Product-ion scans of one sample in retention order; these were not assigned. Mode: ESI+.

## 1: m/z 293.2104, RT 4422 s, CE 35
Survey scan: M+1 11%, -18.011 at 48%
275.230  100%
219.185  7%
257.168  6%
129.019  2%
214.780  2%
149.027  2%
265.240  2%
251.906  2%
153.119  2%
122.983  1%
235.300  1%
221.276  1%
165.122  1%

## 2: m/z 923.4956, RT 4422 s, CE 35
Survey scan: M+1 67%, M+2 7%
725.341  100%
726.378  95%
908.945  86%
424.432  81%
423.399  70%
798.531  64%
550.023  43%
792.847  41%
582.486  40%
443.291  33%
599.335  32%
672.112  29%
602.627  23%
827.450  17%
581.649  17%
600.480  13%
844.593  11%
363.201  8%
674.714  8%

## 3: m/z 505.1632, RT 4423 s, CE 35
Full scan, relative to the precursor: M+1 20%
253.065  100%
486.204  97%
487.129  73%
455.964  48%
351.333  18%
484.245  18%
485.562  17%
469.235  16%
459.077  15%
355.233  14%
445.293  10%
415.351  9%
345.167  9%
156.944  9%
474.464  9%
496.440  9%
341.287  8%
293.178  7%
470.527  7%
435.262  7%
393.011  6%
425.156  6%
227.150  6%
163.180  6%
376.332  5%
189.997  5%
213.040  5%
275.152  5%
319.247  4%
451.268  4%
384.997  4%
406.439  4%
403.422  4%
193.197  4%
339.204  3%
279.261  3%

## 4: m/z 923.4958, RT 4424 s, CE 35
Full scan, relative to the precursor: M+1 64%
724.486  100%
465.370  92%
550.375  87%
905.912  56%
424.432  56%
581.555  54%
744.307  53%
586.042  49%
405.128  48%
406.353  39%
726.445  38%
671.652  35%
567.830  34%
783.463  28%
642.242  27%
762.253  22%
869.341  17%

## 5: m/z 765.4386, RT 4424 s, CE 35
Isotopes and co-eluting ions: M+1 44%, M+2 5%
665.517  100%
730.683  64%
710.428  56%
619.115  35%
636.402  33%
615.828  31%
605.465  30%
664.752  29%
598.258  27%
604.450  22%
621.452  21%
747.985  8%

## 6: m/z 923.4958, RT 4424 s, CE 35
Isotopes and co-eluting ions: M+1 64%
424.351  100%
843.787  93%
673.140  66%
889.330  45%
571.081  32%
739.413  31%
582.386  29%
725.993  28%
865.836  26%
727.374  26%
569.072  25%
906.212  17%
751.415  16%
899.619  9%
344.658  7%
581.404  6%

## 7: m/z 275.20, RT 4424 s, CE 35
257.165  100%
159.132  57%
239.095  51%
173.087  20%
147.041  18%
157.103  12%
197.187  10%
145.055  10%
161.126  10%
229.149  10%
211.212  9%
203.262  9%
171.181  9%
201.206  8%
104.990  8%
183.180  7%
133.069  7%
185.019  6%
175.099  5%
187.045  5%
148.999  5%
118.944  4%
94.960  4%
181.136  3%
213.175  3%
215.232  3%
131.049  3%
90.973  2%
169.094  2%
179.052  2%
154.966  2%
189.214  2%
247.189  2%
111.054  1%
234.997  1%
177.187  1%

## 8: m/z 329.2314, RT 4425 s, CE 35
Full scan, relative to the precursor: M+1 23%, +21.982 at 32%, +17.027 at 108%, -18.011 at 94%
311.291  100%
293.331  33%
252.752  23%
287.779  19%
270.875  16%
193.083  11%
170.995  8%
247.226  8%
199.134  6%
282.714  4%
213.044  2%

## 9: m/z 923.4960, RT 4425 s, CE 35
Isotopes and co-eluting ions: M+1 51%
581.170  100%
727.554  85%
897.806  61%
879.940  47%
726.427  25%
569.140  22%
423.314  20%
763.353  19%
672.922  15%
742.906  14%
637.803  14%
672.063  12%
746.919  12%
889.286  10%
586.948  9%
551.397  7%
907.561  7%
757.354  5%
381.833  4%

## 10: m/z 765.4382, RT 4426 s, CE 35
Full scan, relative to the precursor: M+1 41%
603.295  100%
730.130  47%
748.561  42%
513.620  40%
710.652  35%
595.652  27%
631.696  27%
747.914  22%
738.763  18%
405.868  17%
440.245  16%
676.952  13%
440.867  8%
422.083  7%

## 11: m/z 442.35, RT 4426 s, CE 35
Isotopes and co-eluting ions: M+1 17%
239.027  100%
302.124  75%
245.268  72%
424.415  48%
219.206  46%
368.161  35%
263.285  34%
400.869  32%
396.182  31%
293.338  22%
341.304  20%
281.085  19%
161.098  15%
321.249  15%
179.003  13%
315.826  13%
285.017  11%
332.171  11%
250.214  9%
259.219  9%
417.371  9%
181.120  8%
386.043  8%
407.108  7%
267.247  5%
204.237  5%

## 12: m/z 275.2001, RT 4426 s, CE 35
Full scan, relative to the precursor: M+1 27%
257.269  100%
239.152  69%
159.139  69%
147.021  19%
173.059  16%
229.109  13%
145.068  12%
157.039  12%
133.067  10%
161.052  10%
219.171  10%
197.032  9%
215.228  7%
183.120  7%
189.071  7%
168.991  6%
131.104  5%
201.179  5%
234.887  5%
149.061  5%
119.067  5%
175.143  4%
211.034  4%
203.236  4%
121.109  4%
247.133  4%
233.990  4%
90.923  4%
185.239  3%
167.063  3%
171.102  3%
162.945  3%
205.126  2%
105.023  2%
108.986  2%
195.113  2%

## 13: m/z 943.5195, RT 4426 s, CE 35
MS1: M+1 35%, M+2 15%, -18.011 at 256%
532.465  100%
899.456  78%
617.285  63%

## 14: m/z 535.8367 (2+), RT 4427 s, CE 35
518.395  100%
184.099  10%
494.682  10%
517.153  9%
475.570  9%
465.204  7%
405.176  7%
488.383  6%
499.172  5%
492.500  5%
489.296  5%
424.055  5%
502.261  5%
551.845  4%
423.375  4%
500.252  3%
317.643  3%
353.176  3%
506.700  3%
363.498  3%
279.292  3%
491.063  3%
262.376  3%
468.237  3%
412.295  3%
839.495  2%
498.117  2%
447.464  2%
508.330  2%
490.299  2%
472.995  2%
323.439  2%
191.092  2%
312.058  2%
509.521  2%
416.396  2%

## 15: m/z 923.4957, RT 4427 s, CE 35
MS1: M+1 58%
727.302  100%
835.404  58%
582.588  48%
423.377  45%
601.653  37%
587.195  34%
715.017  24%
672.215  21%
733.716  18%
424.381  14%
581.659  14%
585.775  12%
726.117  12%
672.948  7%
745.670  5%
329.223  4%
568.243  4%

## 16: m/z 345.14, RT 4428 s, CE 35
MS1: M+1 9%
326.278  100%
327.204  72%
295.172  29%
309.252  14%
296.121  6%
313.276  6%
281.146  6%
280.121  5%
285.011  5%
319.251  4%
183.022  4%
270.920  4%
275.257  3%
304.057  3%
212.779  3%
257.077  3%
221.022  3%
233.125  2%
328.375  2%
119.069  2%
310.269  2%
253.230  2%
322.231  2%
234.989  2%
247.301  2%
186.997  1%
122.083  1%
256.160  1%
289.161  1%
291.283  1%
142.919  1%
282.941  1%
159.169  1%
117.837  1%

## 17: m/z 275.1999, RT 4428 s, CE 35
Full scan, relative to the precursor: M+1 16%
257.226  100%
159.066  82%
239.107  67%
173.003  27%
146.963  22%
145.057  19%
183.163  16%
132.848  15%
157.157  14%
211.004  14%
201.135  12%
177.022  12%
119.059  12%
171.020  8%
90.860  8%
229.187  7%
169.024  7%
104.970  6%
203.106  6%
131.051  6%
141.019  4%
204.948  4%
206.964  4%
184.947  3%
135.053  3%
199.148  3%
195.055  3%
231.188  2%
162.146  2%
197.007  2%
209.199  2%
109.093  1%
163.112  1%

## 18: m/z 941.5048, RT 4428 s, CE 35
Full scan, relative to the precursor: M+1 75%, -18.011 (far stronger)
448.187  100%
840.880  63%

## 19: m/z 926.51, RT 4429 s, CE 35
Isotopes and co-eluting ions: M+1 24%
908.740  100%
890.492  46%
581.170  42%
907.634  22%
872.188  21%
728.209  21%
567.998  19%
394.380  17%
582.407  17%
523.989  15%
570.188  14%
800.050  14%
550.791  12%
678.270  11%
425.468  10%
575.365  9%
583.817  9%
423.094  9%
888.290  7%
482.788  5%

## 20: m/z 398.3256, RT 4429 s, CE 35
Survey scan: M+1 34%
339.336  100%
219.252  53%
237.207  35%
255.099  28%
269.329  22%
381.185  15%
240.927  13%
389.185  11%
157.051  10%
308.306  9%
152.874  9%
315.851  9%
167.088  8%
283.095  7%
352.372  6%
123.155  6%
335.284  6%
181.068  5%
326.205  5%
198.906  4%
120.971  4%
185.148  4%
380.076  3%
339.939  2%
135.126  2%

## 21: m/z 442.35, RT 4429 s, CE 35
245.253  100%
383.171  88%
239.179  79%
424.929  67%
424.117  57%
407.228  44%
221.267  40%
331.806  36%
204.134  33%
395.192  33%
275.257  27%
135.129  27%
188.910  23%
168.995  18%
342.043  18%
164.957  16%
368.159  16%
281.030  13%
393.217  12%
145.142  10%
163.080  9%
321.187  9%
397.348  4%
411.484  4%
384.467  4%

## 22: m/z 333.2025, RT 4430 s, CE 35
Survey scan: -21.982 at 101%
315.192  100%
247.177  18%
287.276  3%
216.927  3%
297.355  2%
288.747  2%
325.303  2%
114.028  1%
115.144  1%
301.099  1%
257.036  1%

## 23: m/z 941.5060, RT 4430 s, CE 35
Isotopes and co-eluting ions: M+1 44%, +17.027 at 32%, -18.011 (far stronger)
923.297  100%
848.186  99%
681.471  81%
391.314  51%
730.290  31%
612.038  20%
882.591  17%
755.835  17%

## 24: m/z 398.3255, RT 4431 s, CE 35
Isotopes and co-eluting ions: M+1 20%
339.252  100%
237.107  28%
283.222  24%
297.233  18%
255.307  17%
269.218  14%
227.147  14%
241.089  14%
148.962  10%
167.093  10%
380.308  8%
125.162  7%
181.190  7%
163.142  6%
356.771  6%
195.062  5%
198.990  5%
135.027  4%
122.980  4%
334.062  3%
142.887  3%
177.098  3%
293.322  3%
304.295  3%
221.056  2%
152.969  2%
156.979  2%
207.964  2%
335.316  1%
381.172  1%
284.205  1%
213.225  1%
280.812  1%
275.320  1%
144.069  1%

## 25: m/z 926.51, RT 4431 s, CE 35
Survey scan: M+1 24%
707.598  100%
424.323  64%
582.555  50%
583.394  46%
548.585  35%
425.236  32%
737.903  28%
581.668  27%
569.937  25%
746.127  17%
725.820  8%

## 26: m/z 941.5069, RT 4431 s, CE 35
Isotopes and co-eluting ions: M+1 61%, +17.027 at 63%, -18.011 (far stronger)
669.868  100%
888.041  71%
743.478  41%
874.264  41%
833.671  38%
905.774  36%
889.257  31%
894.644  22%
881.933  21%
742.011  20%
804.954  12%
897.876  8%
716.901  7%

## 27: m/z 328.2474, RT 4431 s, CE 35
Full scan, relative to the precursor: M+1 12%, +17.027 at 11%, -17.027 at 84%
310.254  100%
311.193  65%
292.333  18%
297.147  14%
283.281  13%
293.148  9%
300.183  7%
282.215  7%
304.830  6%
250.229  5%
216.195  5%
217.256  5%
180.164  4%
213.154  4%
279.247  4%
251.104  4%
112.120  4%
109.034  3%
129.012  3%
286.144  3%
319.345  3%
313.085  3%
325.271  2%
142.188  2%
228.021  2%
252.015  2%
253.128  2%
130.100  1%
249.288  1%
287.151  1%
150.938  1%
147.972  1%
154.886  1%
272.126  1%
111.124  1%
126.113  1%

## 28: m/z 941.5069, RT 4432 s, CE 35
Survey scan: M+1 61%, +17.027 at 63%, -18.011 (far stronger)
599.405  100%
884.294  91%

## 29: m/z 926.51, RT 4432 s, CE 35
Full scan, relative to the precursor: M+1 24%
805.831  100%
746.135  48%
582.958  48%
529.441  30%
728.589  23%
551.368  23%
423.240  22%
764.581  21%
727.107  17%
425.421  11%
426.223  11%
424.152  11%

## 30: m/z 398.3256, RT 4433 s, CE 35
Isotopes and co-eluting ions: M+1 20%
339.220  100%
237.239  77%
219.189  36%
255.180  34%
283.211  31%
153.077  25%
380.046  22%
149.071  21%
227.193  17%
297.332  15%
381.181  15%
163.079  12%
269.211  11%
181.176  10%
124.972  8%
213.008  8%
157.150  7%
241.135  7%
127.085  6%
308.041  5%
275.713  4%
135.175  4%
198.078  3%
184.183  2%
367.332  2%
139.073  2%
282.193  2%

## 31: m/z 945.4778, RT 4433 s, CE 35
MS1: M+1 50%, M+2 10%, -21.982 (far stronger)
361.193  100%
343.217  46%
281.142  22%
839.557  20%
845.602  19%
637.234  16%
846.612  14%
783.609  13%
927.820  10%
884.109  9%
812.007  7%
299.293  7%
816.158  6%
552.942  3%
756.677  3%
925.136  3%

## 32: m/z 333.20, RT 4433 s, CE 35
315.271  100%
247.168  18%
287.178  5%
173.929  2%
302.141  2%
139.043  2%
199.186  2%
299.232  1%
291.355  1%

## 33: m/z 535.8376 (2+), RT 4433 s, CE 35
518.393  100%
571.959  54%
500.329  34%
372.468  31%
499.308  28%
489.402  23%
553.458  23%
378.108  14%
828.810  13%
475.180  12%
405.132  11%
519.464  8%
420.183  8%
345.389  5%
379.352  5%
252.999  4%
517.542  3%

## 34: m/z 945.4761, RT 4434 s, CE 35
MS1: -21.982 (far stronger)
361.135  100%
343.286  52%
845.530  42%
811.899  42%
899.718  16%
783.556  16%
691.479  14%
859.526  14%
607.464  14%
885.201  12%
927.595  10%
801.836  9%
299.103  8%
333.269  8%
870.436  5%
731.529  5%
903.879  5%
633.539  4%
846.539  4%
281.312  4%
853.598  4%
379.097  3%
936.562  3%
815.729  2%

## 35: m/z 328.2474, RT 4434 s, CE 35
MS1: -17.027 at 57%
310.264  100%
311.224  51%
293.084  22%
260.938  11%
246.143  11%
175.105  10%
292.319  10%
296.073  7%
290.033  7%
314.298  7%
297.097  6%
140.920  5%
267.928  5%
279.229  4%
178.066  4%
301.250  2%
286.732  2%
156.801  2%
167.203  2%

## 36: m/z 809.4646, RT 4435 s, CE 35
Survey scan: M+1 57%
791.424  100%
349.304  78%
792.740  51%
605.515  46%
711.624  45%
499.311  44%
735.644  35%

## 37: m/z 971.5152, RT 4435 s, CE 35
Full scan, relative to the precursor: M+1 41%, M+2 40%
909.691  100%
898.644  90%
952.093  85%
954.145  70%
892.672  55%
912.457  12%

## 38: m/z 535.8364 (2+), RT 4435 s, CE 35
518.414  100%
306.268  28%
188.437  23%
272.958  19%
442.182  19%
482.649  17%
394.221  14%
403.153  14%
440.326  13%
494.319  13%
517.234  12%
462.466  12%
423.958  11%
475.750  9%
506.352  9%
491.281  9%
503.043  8%
152.089  8%
335.306  7%
666.130  6%

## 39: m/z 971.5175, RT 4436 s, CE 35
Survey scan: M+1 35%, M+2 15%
801.809  100%
431.277  62%
636.396  60%
953.566  50%
724.559  33%
545.639  15%

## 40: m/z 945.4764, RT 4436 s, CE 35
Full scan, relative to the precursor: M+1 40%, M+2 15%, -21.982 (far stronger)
361.103  100%
343.113  62%
845.441  44%
281.092  19%
899.650  14%
903.475  12%
811.365  10%
299.065  9%
765.939  8%
607.451  8%
927.397  7%
505.558  6%

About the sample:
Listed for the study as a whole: food metagenome, blank sample
Mass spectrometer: LTQ-FT (Thermo Fisher Scientific)
Sample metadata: food: Pork hum; organism: food metagenome
Title: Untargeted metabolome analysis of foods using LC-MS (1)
